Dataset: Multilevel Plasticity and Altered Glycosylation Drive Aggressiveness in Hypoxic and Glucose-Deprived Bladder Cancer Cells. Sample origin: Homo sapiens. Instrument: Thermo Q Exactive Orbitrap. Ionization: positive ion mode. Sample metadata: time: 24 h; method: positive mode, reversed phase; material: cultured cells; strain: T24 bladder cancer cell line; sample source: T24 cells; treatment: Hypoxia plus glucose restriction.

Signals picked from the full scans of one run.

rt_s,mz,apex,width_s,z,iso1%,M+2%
378,321.899,6.0e4,19,-,-,-
379,135.981,1.6e5,9,-,-,-
379,98.985,1.1e5,9,-,-,-
379,366.961,1.1e5,9,-,-,-
379,154.940,9.6e4,9,-,-,-
379,113.933,8.8e4,9,-,-,-
379,113.961,7.5e4,31,-,-,-
379,89.060,5.9e4,14,-,-,-
379,190.123,5.5e4,6,-,-,-
380,219.113,5.2e4,15,-,-,-
381,140.488,7.3e4,23,-,-,-
381,211.133,6.6e4,17,-,-,-
383,255.195,1.1e5,6,-,-,-
383,192.062,6.3e4,17,-,-,-
383,416.850,6.1e4,17,-,-,-
383,125.991,6.0e4,14,-,-,-
383,90.075,5.9e4,14,-,-,-
383,253.180,5.3e4,9,-,-,-
384,214.918,2.2e5,177,-,-,-
385,205.159,5.9e4,19,-,-,-
387,138.028,1.1e5,393,-,-,-
387,157.083,1.0e5,62,-,-,-
387,302.914,8.1e4,62,-,-,-
387,180.044,5.8e4,14,-,-,-
387,199.999,5.3e4,14,-,-,-
387,110.105,5.2e4,12,-,-,-
387,168.010,5.1e4,13,-,-,-
388,104.031,2.2e5,264,-,-,-
388,314.305,1.7e5,10,-,-,-
388,301.104,1.3e5,8,-,-,-
388,295.968,7.8e4,185,-,-,-
388,127.982,7.4e4,28,-,-,-
388,205.050,7.2e4,5,-,-,-
388,342.191,6.7e4,5,-,-,-
388,177.091,6.5e4,82,-,-,-
388,213.983,5.7e4,15,-,-,-
389,96.972,1.8e5,349,-,-,-
389,164.107,6.7e4,293,-,-,-
389,84.102,5.6e4,21,-,-,-
390,99.513,1.3e5,245,-,-,-
390,109.990,9.5e4,66,-,-,-
390,125.949,8.0e4,93,-,-,-
390,215.125,7.2e4,60,-,-,-
390,182.919,5.6e4,11,-,-,-
390,289.927,5.3e4,8,-,-,-
390,90.503,5.3e4,11,-,-,-
392,223.169,1.1e5,23,-,-,-
392,228.196,7.5e4,10,-,-,-
392,313.946,5.8e4,9,-,-,-
393,74.531,5.1e4,18,-,-,-
393,183.175,4.7e4,11,-,-,-
394,99.014,2.6e5,9,-,-,-
394,198.978,1.4e5,347,-,-,-
394,200.083,8.3e4,137,-,-,-
394,136.005,7.4e4,13,-,-,-
394,195.174,6.1e4,5,-,-,-
395,90.009,2.1e5,36,-,-,-
395,468.308,1.3e5,8,-,-,-
395,113.961,6.3e4,9,-,-,-
395,183.138,5.8e4,48,-,-,-
395,74.033,5.8e4,12,-,-,-
395,84.061,5.5e4,67,-,-,-
397,384.041,2.0e5,8,-,-,-
397,255.582,1.4e5,8,-,-,-
397,418.389,1.3e5,8,-,-,-
397,499.164,1.0e5,6,-,-,-
397,446.254,8.4e4,6,-,-,-
397,441.040,7.3e4,5,-,-,-
397,421.218,6.7e4,5,-,-,-
397,89.060,5.9e4,12,-,-,-
398,263.160,2.6e5,9,-,-,-
398,514.316,2.4e5,10,1,40,-
398,286.310,2.1e5,10,-,-,-
398,254.084,2.0e5,8,-,-,-
398,124.044,1.7e5,349,-,-,-
398,235.069,1.5e5,8,-,-,-
398,306.243,1.4e5,8,-,-,-
398,206.190,1.3e5,8,-,-,-
398,293.115,1.3e5,7,-,-,-
398,425.068,1.1e5,8,-,-,-
398,193.159,6.7e4,73,-,-,-
398,168.010,6.0e4,8,-,-,-
398,221.190,5.9e4,12,-,-,-
398,107.071,5.8e4,7,-,-,-
399,368.070,1.2e5,9,-,-,-
399,210.548,9.1e4,8,-,-,-
399,113.970,8.3e4,23,-,-,-
399,125.991,7.5e4,24,-,-,-
399,102.038,6.5e4,50,-,-,-
399,183.081,5.9e4,17,-,-,-
399,90.075,5.5e4,6,-,-,-
401,472.342,1.2e5,6,-,-,-
401,103.032,8.3e4,160,-,-,-
401,123.049,6.8e4,8,-,-,-
401,155.043,6.7e4,12,-,-,-
402,154.985,7.5e4,13,-,-,-
402,192.976,7.3e4,56,-,-,-
402,179.143,6.1e4,45,-,-,-
402,124.076,5.9e4,34,-,-,-
402,204.000,5.3e4,17,-,-,-
